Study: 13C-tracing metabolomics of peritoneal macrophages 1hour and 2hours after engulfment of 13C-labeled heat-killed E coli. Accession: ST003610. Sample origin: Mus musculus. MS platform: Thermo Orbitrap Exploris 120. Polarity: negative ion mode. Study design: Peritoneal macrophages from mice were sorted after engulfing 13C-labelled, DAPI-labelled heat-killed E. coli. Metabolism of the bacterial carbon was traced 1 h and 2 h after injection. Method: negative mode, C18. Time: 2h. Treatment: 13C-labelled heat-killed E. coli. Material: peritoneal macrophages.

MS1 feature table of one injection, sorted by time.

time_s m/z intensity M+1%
185 307.195 7.0e4 -
186 367.246 2.4e5 -
186 125.899 1.5e5 -
186 713.426 1.0e5 -
186 581.401 9.8e4 -
186 398.258 9.8e4 -
186 753.591 7.8e4 -
186 307.264 4.3e5 26
186 343.241 1.5e5 -
186 116.924 1.4e5 -
186 396.296 7.6e4 -
186 171.832 9.5e4 -
186 185.075 7.8e4 -
186 315.254 7.7e4 -
186 311.981 7.6e4 -
187 365.253 6.3e5 -
187 365.250 5.4e5 -
187 91.317 2.4e5 -
187 509.342 2.4e5 -
187 82.972 1.6e5 -
187 127.341 1.6e5 -
187 572.482 1.2e5 -
187 375.287 1.1e5 -
187 611.384 1.1e5 -
187 411.170 9.1e4 -
187 134.898 3.8e5 -
187 393.278 2.3e5 -
187 75.009 1.0e5 -
187 83.025 4.5e5 -
187 160.937 2.8e5 -
187 804.575 1.2e5 -
187 395.275 9.2e4 -
187 144.923 9.1e4 -
187 65.015 8.5e4 -
187 587.325 8.1e4 -
187 501.248 7.2e4 -
187 667.314 6.8e4 -
188 682.546 1.0e5 -
188 281.129 7.8e4 -
188 119.947 7.4e4 -
188 110.899 7.2e4 -
188 365.280 4.5e5 -
188 509.330 1.9e5 -
188 823.583 1.2e5 -
188 144.041 9.1e4 -
188 647.128 8.8e4 -
188 515.362 8.5e4 -
188 173.046 7.7e4 -
188 778.575 7.7e4 -
188 788.524 7.2e4 -
189 591.334 1.8e5 -
189 596.348 1.4e5 -
189 645.130 1.4e5 -
189 162.866 1.0e5 -
189 538.396 8.1e4 -
189 255.088 7.8e4 -
189 101.024 7.7e4 -
189 847.581 7.0e4 -
189 484.331 6.9e4 -
189 457.276 6.6e4 -
189 160.937 2.8e5 -
189 838.433 1.9e5 -
189 269.249 1.7e5 -
189 824.575 1.1e5 -
189 174.840 1.1e5 -
189 445.256 8.5e4 -
189 137.899 6.8e4 -
189 575.248 1.1e5 -
189 766.572 7.3e4 -
189 796.467 1.0e5 -
190 100.934 2.6e5 -
190 757.572 1.9e5 -
190 761.534 1.3e5 -
190 846.579 8.1e4 -
190 187.098 1.1e5 -
190 481.115 1.0e5 -
190 501.248 8.1e4 -
190 551.363 8.1e4 -
190 775.549 7.9e4 -
191 798.554 1.3e5 -
191 742.539 1.1e5 -
191 850.491 1.1e5 -
191 808.563 1.0e5 -
191 381.241 8.8e4 -
191 445.248 7.7e4 -
191 365.236 9.4e4 -
191 753.588 9.1e4 -
191 677.530 7.3e4 -
191 80.975 2.6e5 -
191 755.563 7.8e4 -
191 83.025 1.9e5 -
191 509.394 1.2e5 -
191 673.463 1.0e5 -
191 688.581 9.9e4 -
191 501.230 7.8e4 -
191 105.960 6.6e4 -
192 411.170 8.5e4 -
192 659.379 2.9e5 -
192 91.317 2.0e5 -
192 771.533 1.4e5 -
